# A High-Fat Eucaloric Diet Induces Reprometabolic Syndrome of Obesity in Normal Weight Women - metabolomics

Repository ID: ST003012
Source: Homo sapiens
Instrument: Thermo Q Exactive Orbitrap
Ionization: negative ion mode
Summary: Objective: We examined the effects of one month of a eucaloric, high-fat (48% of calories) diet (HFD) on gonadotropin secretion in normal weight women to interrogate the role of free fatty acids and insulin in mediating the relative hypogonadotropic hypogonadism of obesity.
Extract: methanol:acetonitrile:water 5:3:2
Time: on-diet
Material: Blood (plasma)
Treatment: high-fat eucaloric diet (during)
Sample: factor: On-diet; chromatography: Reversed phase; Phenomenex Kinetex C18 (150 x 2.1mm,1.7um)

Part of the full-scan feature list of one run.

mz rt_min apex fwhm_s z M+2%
303.112 3.62 1.1e5 24 - -
671.351 3.62 6.0e4 1 - -
114.948 3.62 5.1e4 3 - -
221.058 3.63 9.8e4 12 - -
138.030 3.64 3.7e5 33 - -
136.014 3.64 3.0e5 17 - -
80.000 3.64 2.2e5 12 - -
133.998 3.64 1.8e5 8 - -
79.016 3.64 8.3e4 4 - -
154.025 3.64 7.8e4 4 - -
139.025 3.64 7.1e4 3 - -
100.022 3.64 6.4e4 3 - -
106.010 3.64 1.2e5 21 - -
306.122 3.64 7.8e4 13 - -
207.088 3.64 6.0e4 5 - -
119.024 3.65 3.6e5 33 - -
173.057 3.65 3.2e5 31 - -
176.057 3.65 3.1e5 42 - -
121.027 3.65 2.9e5 20 - -
250.085 3.65 2.6e5 20 - -
121.059 3.65 2.3e5 44 - -
205.966 3.65 1.7e5 11 - -
208.062 3.65 1.7e5 44 - -
132.030 3.65 1.6e5 29 - -
268.096 3.65 1.4e5 8 - -
135.038 3.65 1.4e5 32 - -
167.035 3.65 1.2e5 31 - -
317.127 3.65 1.2e5 35 - -
140.939 3.65 1.2e5 12 - -
239.069 3.65 1.1e5 41 - -
216.052 3.65 1.0e5 23 - -
238.093 3.65 9.7e4 6 - -
179.093 3.65 9.6e4 22 - -
212.077 3.65 9.5e4 16 - -
94.028 3.65 9.4e4 10 - -
245.116 3.65 9.1e4 3 - -
344.138 3.65 8.9e4 10 - -
254.080 3.65 8.7e4 6 - -
321.122 3.65 7.5e4 3 - -
189.097 3.65 7.3e4 6 - -
206.076 3.65 6.8e4 2 - -
162.049 3.65 6.4e4 7 - -
148.034 3.65 6.2e4 2 - -
294.123 3.65 5.6e4 4 - -
123.030 3.65 3.9e5 23 - -
121.998 3.65 2.0e5 10 - -
140.009 3.65 8.9e4 14 - -
99.990 3.65 8.6e4 3 - -
180.033 3.65 7.1e4 5 - -
96.044 3.65 6.3e4 6 - -
688.581 3.65 5.3e4 3 - -
197.046 3.66 6.9e4 4 - -
153.030 3.66 6.5e4 6 - -
346.154 3.66 6.0e4 3 - -
76.987 3.66 5.7e4 5 - -
175.081 3.66 4.9e4 2 - -
163.098 3.67 6.8e4 3 - -
105.027 3.67 5.5e4 4 - -
98.035 3.68 2.6e5 35 - -
228.108 3.68 5.6e4 3 - -
141.020 3.68 4.1e5 15 - -
102.008 3.68 2.4e5 13 - -
183.030 3.68 7.9e4 7 - -
66.016 3.68 7.0e4 13 - -
139.061 3.68 5.4e4 4 - -
158.975 3.69 1.6e5 11 - -
93.019 3.69 1.1e5 36 - -
128.024 3.69 9.4e4 33 - -
159.942 3.69 7.9e4 9 - -
157.015 3.69 7.6e4 7 - -
215.093 3.69 7.0e4 6 - -
83.000 3.69 6.8e4 7 - -
201.041 3.69 5.9e4 3 - -
131.043 3.70 3.5e5 33 - -
200.057 3.70 3.0e5 38 - -
158.035 3.70 2.0e5 32 - -
167.020 3.70 1.3e5 24 - -
185.066 3.70 1.3e5 39 - -
77.013 3.70 1.2e5 33 - -
296.127 3.70 1.2e5 7 - -
129.019 3.70 7.6e4 7 - -
284.127 3.70 6.9e4 5 - -
190.109 3.70 6.9e4 5 - -
192.088 3.70 6.8e4 5 - -
594.376 3.70 5.6e4 4 - -
149.009 3.70 1.2e5 6 - -
106.048 3.70 8.0e4 8 - -
128.009 3.70 7.4e4 13 - -
116.936 3.70 6.7e4 5 - -
96.019 3.71 1.1e5 20 - -
174.933 3.71 7.7e4 10 - -
403.325 3.71 7.0e4 6 - -
159.938 3.71 3.9e5 14 - -
133.014 3.71 3.6e5 16 - -
109.003 3.71 2.7e5 12 - -
162.041 3.71 2.4e5 14 - -
177.041 3.71 2.3e5 33 - -
106.003 3.71 2.2e5 15 - -
151.025 3.71 2.0e5 13 - -
182.950 3.71 1.8e5 8 - -
156.944 3.71 1.7e5 12 - -
130.027 3.71 1.7e5 13 - -
126.030 3.71 1.6e5 9 - -
213.053 3.71 1.4e5 23 - -
161.010 3.71 1.4e5 14 - -
148.025 3.71 1.2e5 11 - -
124.998 3.71 1.1e5 12 - -
117.931 3.71 1.1e5 9 - -
109.998 3.71 1.1e5 14 - -
267.100 3.71 8.8e4 4 - -
111.038 3.71 8.7e4 4 - -
105.019 3.71 8.3e4 12 - -
139.014 3.71 8.3e4 13 - -
171.042 3.71 8.1e4 4 - -
83.021 3.71 7.2e4 7 - -
126.066 3.71 7.2e4 5 - -
180.041 3.71 6.6e4 11 - -
257.079 3.71 5.7e4 6 - -
132.922 3.73 1.7e5 12 - -
106.046 3.73 8.7e4 10 - -
262.988 3.73 8.2e4 6 - -
106.045 3.73 1.7e5 8 - -
178.066 3.73 7.7e4 6 - -
142.943 3.73 6.8e4 4 - -
100.924 3.73 6.4e4 11 - -
213.078 3.73 5.7e4 4 - -
180.033 3.73 5.3e4 3 - -
245.116 3.74 5.4e4 2 - -
192.089 3.74 5.3e4 3 - -
207.088 3.74 6.2e4 4 - -
185.074 3.75 9.8e4 2 - -
178.081 3.75 7.9e4 2 - -
258.100 3.75 5.2e4 3 - -
346.994 3.75 3.2e5 5 - -
716.525 3.75 2.6e5 4 - -
885.551 3.75 1.9e5 3 1 -
194.049 3.75 1.7e5 2 - -
201.957 3.75 1.1e5 15 - -
417.341 3.75 7.1e4 5 - -
473.385 3.75 6.8e4 2 - -
124.058 3.75 6.1e4 3 - -
671.351 3.75 4.7e4 2 - -
134.893 3.76 2.1e5 2 - -
288.073 3.76 1.4e5 1 - -
595.495 3.76 1.3e5 3 - -
168.077 3.76 5.7e4 5 - -
218.852 3.76 4.3e4 2 - -
748.529 3.76 3.5e4 2 - -
898.492 3.76 1.4e5 3 1 -
161.913 3.76 7.5e4 3 - -
774.546 3.76 6.5e4 2 - -
342.998 3.76 3.8e4 5 - -
598.371 3.76 3.5e4 2 - -
866.593 3.77 3.9e5 3 1 21
256.846 3.77 3.3e5 4 - -
792.579 3.77 3.2e5 3 1 -
816.577 3.77 3.1e5 2 1 -
818.592 3.77 2.5e5 6 1 -
700.530 3.77 2.2e5 4 1 -
864.577 3.77 2.1e5 2 1 -
766.540 3.77 2.0e5 3 1 -
844.608 3.77 1.1e5 2 - -
717.528 3.77 1.0e5 4 - -
257.847 3.77 8.0e4 3 - -
91.841 3.77 7.6e4 3 - -
846.623 3.77 7.5e4 2 - -
93.399 3.77 7.1e4 2 - -
871.692 3.77 6.7e4 5 - -
227.201 3.77 6.4e4 10 - -
80.729 3.77 4.9e4 2 - -
521.389 3.77 4.1e4 2 - -
254.852 3.78 3.7e4 2 - -
160.935 3.78 3.4e5 5 1 -
201.906 3.78 7.3e4 4 - -
164.034 3.78 6.5e4 2 - -
453.271 3.78 5.3e4 2 - -
174.886 3.78 4.7e4 11 - -
351.203 3.79 1.4e5 3 - -
102.955 3.79 9.9e4 4 - -
129.975 3.79 9.0e4 3 - -
252.904 3.79 8.3e4 3 - -
167.020 3.79 7.2e4 3 - -
91.002 3.79 3.9e5 2 - -
802.561 3.79 3.5e5 4 1 -
285.083 3.79 3.4e5 4 - -
180.972 3.79 3.1e5 2 - -
248.961 3.79 3.1e5 2 - -
101.932 3.79 2.7e5 4 - -
128.958 3.79 2.7e5 3 - -
850.561 3.79 2.2e5 3 1 -
173.056 3.79 2.2e5 1 - -
262.976 3.79 2.2e5 2 - -
194.988 3.79 2.0e5 2 - -
145.923 3.79 1.8e5 3 - -
98.938 3.79 1.2e5 3 - -
830.594 3.79 1.2e5 4 1 -
102.018 3.79 1.1e5 2 - -
316.948 3.79 9.9e4 2 - -
91.842 3.79 9.6e4 2 - -
330.964 3.79 9.0e4 2 - -
154.995 3.79 8.7e4 2 - -
185.915 3.79 7.0e4 2 - -
102.931 3.79 6.8e4 4 - -
130.050 3.79 6.3e4 4 - -
142.928 3.79 6.2e4 3 - -
320.891 3.79 5.9e4 2 - -
202.046 3.79 5.4e4 1 - -
142.050 3.79 4.9e4 15 - -
264.935 3.79 4.7e4 2 - -
91.953 3.79 4.6e4 3 - -
138.019 3.79 3.3e4 2 - -
804.577 3.80 3.3e5 4 1 26
564.331 3.80 3.1e5 3 1 -
524.279 3.80 2.1e5 2 1 -
71.012 3.80 1.7e5 17 - -
634.335 3.80 1.6e5 2 1 -
894.549 3.80 1.5e5 3 1 -
747.567 3.80 1.4e5 4 1 -
387.115 3.80 1.4e5 1 - -
636.351 3.80 1.1e5 3 - -
159.040 3.80 9.3e4 3 - -
461.965 3.80 9.3e4 1 - -
478.295 3.80 8.7e4 5 - -
832.607 3.80 7.4e4 4 - -
538.316 3.80 6.8e4 3 - -
857.677 3.80 6.6e4 5 1 -
216.062 3.80 6.5e4 2 - -
638.369 3.80 5.9e4 4 - -
341.109 3.80 5.7e4 4 - -
443.921 3.80 5.7e4 2 - -
359.990 3.80 4.5e4 2 - -
876.577 3.80 4.4e4 2 - -
920.563 3.80 3.9e4 1 - -
84.989 3.80 3.2e4 2 - -
588.331 3.80 3.8e5 4 1 -
578.347 3.80 2.3e5 4 - -
480.310 3.80 1.3e5 4 - -
648.350 3.80 8.9e4 4 - -
908.565 3.80 8.1e4 3 1 -
173.994 3.80 7.4e4 20 - -
105.018 3.80 6.3e4 8 - -
203.082 3.80 6.1e4 3 - -
401.131 3.80 5.5e4 3 - -
207.105 3.80 5.3e4 6 - -
272.821 3.80 3.8e4 5 - -
348.001 3.81 2.2e5 4 - -
155.990 3.81 2.0e5 2 - -
172.997 3.81 1.5e5 4 - -
348.998 3.81 1.2e5 3 - -
122.032 3.81 9.4e4 8 - -
170.006 3.81 6.3e4 1 - -
506.325 3.81 5.6e4 6 - -
189.016 3.81 4.0e4 2 - -
142.974 3.82 2.1e5 4 - -
476.279 3.82 1.6e5 3 1 -
137.023 3.82 7.2e4 5 - -
146.024 3.82 6.7e4 19 - -
209.004 3.82 6.6e4 3 - -
552.331 3.82 5.8e4 6 - -
570.369 3.82 5.5e4 6 - -
131.070 3.82 5.3e4 10 - -
223.020 3.82 4.9e4 4 - -
164.071 3.82 4.8e4 2 - -
276.992 3.82 4.3e4 2 - -
666.400 3.82 4.1e4 4 - -
113.925 3.82 3.1e4 2 - -
602.347 3.82 4.2e5 4 1 -
347.003 3.82 3.0e5 4 - -
156.990 3.82 2.9e5 4 - -
834.530 3.82 2.2e5 6 1 19
115.039 3.82 2.0e5 28 - -
761.582 3.82 1.6e5 5 1 -
810.530 3.82 7.8e4 7 - -
157.086 3.82 7.2e4 18 - -
159.938 3.83 4.0e5 5 - -
272.884 3.83 1.7e5 13 - -
156.944 3.83 1.6e5 5 - -
192.911 3.83 1.5e5 27 - -
638.278 3.83 9.3e4 7 1 -
187.119 3.83 6.3e4 5 - -
176.092 3.83 6.1e4 2 - -
650.366 3.83 5.8e4 5 - -
217.046 3.83 5.7e4 6 - -
114.948 3.83 5.3e4 5 - -
160.024 3.83 5.0e4 4 - -
273.883 3.83 4.8e4 9 - -
786.531 3.83 4.6e4 3 - -
99.007 3.83 4.0e4 18 - -
140.034 3.83 2.9e4 4 - -
165.018 3.83 1.3e5 5 - -
198.931 3.83 9.4e4 11 - -
143.070 3.83 7.9e4 31 - -
241.092 3.83 7.0e4 5 - -
115.002 3.83 4.9e4 14 - -
664.383 3.83 4.1e4 3 - -
203.057 3.83 3.9e4 6 - -
112.003 3.83 3.8e4 5 - -
127.050 3.84 2.7e5 6 - -
344.006 3.84 2.3e5 7 - -
187.097 3.84 2.0e5 6 - -
129.054 3.84 1.9e5 28 - -
114.055 3.84 6.3e4 3 - -
171.138 3.84 5.6e4 24 - -
288.948 3.84 4.5e4 4 - -
119.932 3.84 4.0e4 15 - -
171.019 3.84 3.9e4 14 - -
302.964 3.84 3.9e4 9 - -
221.082 3.84 3.8e4 5 - -
221.121 3.84 1.6e5 16 - -
88.039 3.84 1.0e5 3 - -
171.498 3.84 9.0e4 7 - -
213.085 3.84 7.7e4 6 - -
238.969 3.84 7.2e4 15 - -
203.030 3.84 4.9e4 8 - -
171.047 3.84 4.9e4 15 - -
641.296 3.84 3.4e4 3 - -
241.145 3.85 6.4e4 6 - -
325.185 3.85 4.1e4 4 - -
145.061 3.86 1.2e5 5 - -
215.009 3.86 1.0e5 12 - -
142.943 3.86 8.3e4 13 - -
279.233 3.86 5.4e4 6 - -
282.252 3.86 3.5e4 2 - -
305.198 3.86 3.3e4 4 - -
240.077 3.86 3.2e4 5 - -
213.935 3.86 3.1e4 2 - -
130.956 3.86 2.9e4 3 - -
640.294 3.86 7.5e4 8 - -
134.054 3.86 4.6e4 6 - -
172.070 3.86 4.2e4 6 - -
229.084 3.86 4.0e4 3 - -
241.217 3.86 3.5e4 3 - -
117.923 3.86 3.5e4 4 - -
153.030 3.86 3.5e4 3 - -
500.279 3.87 2.8e5 5 1 -
365.219 3.87 7.5e4 5 - -
297.244 3.87 4.3e4 4 - -
239.078 3.88 4.2e5 15 - -
177.967 3.88 3.4e5 15 - -
162.066 3.88 2.7e5 23 - -
271.941 3.88 2.5e5 19 - -
541.335 3.88 2.3e5 7 1 -
375.294 3.88 2.2e5 7 1 -
299.099 3.88 2.2e5 14 - -
135.055 3.88 1.8e5 27 - -
103.002 3.88 1.7e5 4 - -
281.249 3.88 1.6e5 6 - -
232.869 3.88 1.3e5 13 - -
612.262 3.88 1.3e5 4 1 -
200.094 3.88 1.3e5 6 - -
176.970 3.88 1.2e5 17 - -
233.867 3.88 1.2e5 10 - -
94.040 3.88 1.1e5 4 - -
201.135 3.88 1.1e5 4 - -
190.073 3.88 9.3e4 7 - -
116.071 3.88 9.2e4 5 - -
171.102 3.88 8.8e4 10 - -
174.863 3.88 8.2e4 9 - -
108.044 3.88 6.2e4 31 - -
622.335 3.88 4.8e4 8 - -
149.082 3.88 4.5e4 17 - -
299.045 3.88 4.4e4 11 - -
151.070 3.88 4.3e4 23 - -
171.077 3.88 4.2e4 29 - -
179.093 3.88 3.7e4 9 - -
240.161 3.88 3.6e4 4 - -
243.100 3.88 3.6e4 2 - -
134.059 3.88 3.2e4 4 - -
131.081 3.88 2.8e5 8 - -
174.933 3.88 1.3e5 13 - -
142.040 3.88 1.3e5 12 - -
219.851 3.88 9.9e4 17 - -
212.094 3.88 7.2e4 7 - -
176.082 3.88 6.7e4 6 - -
106.043 3.88 6.7e4 12 - -
125.071 3.88 6.1e4 23 - -
126.066 3.88 5.8e4 8 - -
211.073 3.88 4.8e4 7 - -
112.936 3.88 4.5e4 9 - -
178.965 3.88 4.4e4 7 - -
170.046 3.88 4.3e4 3 - -
129.045 3.88 4.2e4 23 - -
147.030 3.88 3.9e4 3 - -
158.054 3.88 3.8e4 2 - -
131.035 3.89 3.7e5 22 - -
191.093 3.89 7.8e4 17 - -
225.089 3.89 6.4e4 8 - -
214.073 3.89 6.4e4 21 - -
204.089 3.89 5.7e4 22 - -
126.055 3.89 4.3e4 29 - -
124.039 3.89 3.2e4 2 - -
122.071 3.90 7.5e4 6 - -
242.080 3.90 7.0e4 3 - -
155.035 3.90 5.8e4 10 - -
197.083 3.90 5.5e4 4 - -
237.089 3.90 5.4e4 4 - -
230.105 3.90 4.1e4 20 - -
159.030 3.90 4.1e4 4 - -
176.057 3.90 3.7e4 2 - -
218.104 3.90 3.6e4 8 - -
